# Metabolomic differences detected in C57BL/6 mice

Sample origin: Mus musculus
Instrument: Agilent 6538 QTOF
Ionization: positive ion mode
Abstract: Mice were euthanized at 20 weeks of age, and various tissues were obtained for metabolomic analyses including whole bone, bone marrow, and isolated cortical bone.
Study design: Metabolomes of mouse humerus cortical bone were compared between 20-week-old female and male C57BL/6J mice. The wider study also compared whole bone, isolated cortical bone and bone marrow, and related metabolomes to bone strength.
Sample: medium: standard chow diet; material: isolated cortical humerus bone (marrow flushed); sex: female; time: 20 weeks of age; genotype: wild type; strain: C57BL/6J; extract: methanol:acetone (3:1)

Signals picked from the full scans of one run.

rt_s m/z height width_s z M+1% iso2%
1219 162.903 2.4e3 25 - - -
1219 174.143 2.1e3 57 - - -
1219 139.959 1.9e3 31 - - -
1221 168.933 1.9e3 14 - - -
1222 289.155 1.4e3 16 - - -
1225 158.972 2.6e3 20 - - -
1225 126.965 2.5e3 25 - - -
1225 150.912 1.6e3 10 - - -
1226 193.928 4.8e3 54 - - -
1228 193.923 4.1e3 18 - - -
1228 137.962 3.8e3 65 - - -
1229 120.964 7.0e3 8 - - -
1230 148.906 2.9e3 189 - - -
1230 226.948 2.3e3 25 - - -
1230 121.968 1.6e3 8 - - -
1230 210.901 1.4e3 11 - - -
1232 178.024 1.8e3 40 - - -
1233 160.982 1.7e3 29 - - -
1234 285.276 3.0e3 56 - - -
1234 138.097 2.3e3 90 - - -
1237 158.976 3.2e3 16 - - -
1237 1521.953 1.7e3 311 - - -
1238 297.158 1.6e3 10 - - -
1238 277.210 1.6e3 67 - - -
1238 172.861 1.5e3 15 - - -
1240 301.140 1.9e3 20 - - -
1241 1221.976 2.0e3 343 - - -
1241 243.936 1.5e3 40 - - -
1243 141.957 9.1e3 20 - - -
1243 208.911 1.6e3 15 - - -
1245 126.961 3.0e3 15 - - -
1247 120.964 6.6e3 15 - - -
1247 130.998 3.3e3 49 - - -
1248 161.977 1.6e3 57 - - -
1249 128.069 1.4e3 18 - - -
1251 121.968 2.0e3 25 - - -
1252 117.931 2.7e3 108 - - -
1252 111.940 2.2e3 8 - - -
1252 240.953 1.8e3 54 - - -
1253 120.968 6.0e3 35 - - -
1253 102.053 5.1e3 153 - - -
1253 193.923 4.7e3 23 - - -
1253 245.095 1.9e3 27 - - -
1256 158.976 3.4e3 23 - - -
1256 226.948 1.8e3 10 - - -
1256 108.077 1.7e3 18 - - -
1257 176.926 3.8e3 147 - - -
1257 150.929 1.5e3 11 - - -
1259 126.961 3.2e3 8 - - -
1259 128.948 2.5e3 15 - - -
1259 178.024 1.5e3 22 - - -
1262 269.129 1.4e3 80 - - -
1264 120.964 6.2e3 10 - - -
1264 193.928 3.5e3 10 - - -
1264 138.101 2.3e3 33 - - -
1264 125.984 1.7e3 38 - - -
1267 160.982 1.7e3 31 - - -
1267 133.008 1.4e3 15 - - -
1268 245.127 1.8e3 14 - - -
1268 215.119 1.8e3 56 - - -
1270 250.174 1.5e3 45 - - -
1277 381.291 1.7e3 49 1 37 -
1278 193.928 2.3e3 11 - - -
1279 413.261 3.4e3 65 - - -
1279 285.276 3.2e3 10 - - -
1281 285.271 4.0e3 52 - - -
1281 110.056 1.7e3 29 - - -
1281 425.210 1.5e3 64 - - -
1282 126.062 1.5e3 14 - - -
1283 120.964 2.5e3 14 - - -
1285 105.068 1.4e3 14 - - -
1287 297.164 1.5e3 41 - - -
1289 243.888 1.5e3 15 - - -
1290 353.263 2.8e3 82 - - -
1290 142.945 2.0e3 5 - - -
1292 217.103 5.7e3 46 - - -
1292 126.961 2.3e3 20 - - -
1294 289.155 1.9e3 11 - - -
1296 108.077 2.0e3 22 - - -
1297 111.940 1.4e3 16 - - -
1305 200.945 1.7e3 29 - - -
1309 217.103 5.9e3 15 - - -
1312 256.255 1.3e3 10 - - -
1316 307.858 1.8e3 26 - - -
1316 144.058 1.4e3 18 - - -
1317 222.885 1.7e3 25 - - -
1319 198.855 1.5e3 22 - - -
1319 681.704 1.4e3 14 - - -
1320 295.147 3.2e3 147 - - -
1320 277.917 3.1e3 16 - - -
1320 249.904 2.4e3 31 - - -
1320 334.879 2.2e3 30 - - -
1322 192.941 4.0e3 16 - - -
1322 335.879 3.0e3 23 - - -
1322 114.088 2.2e3 19 - - -
1322 621.746 2.1e3 15 - - -
1322 368.811 1.9e3 15 - - -
1322 362.897 1.6e3 16 - - -
1322 511.743 1.6e3 19 - - -
1322 536.769 1.6e3 15 - - -
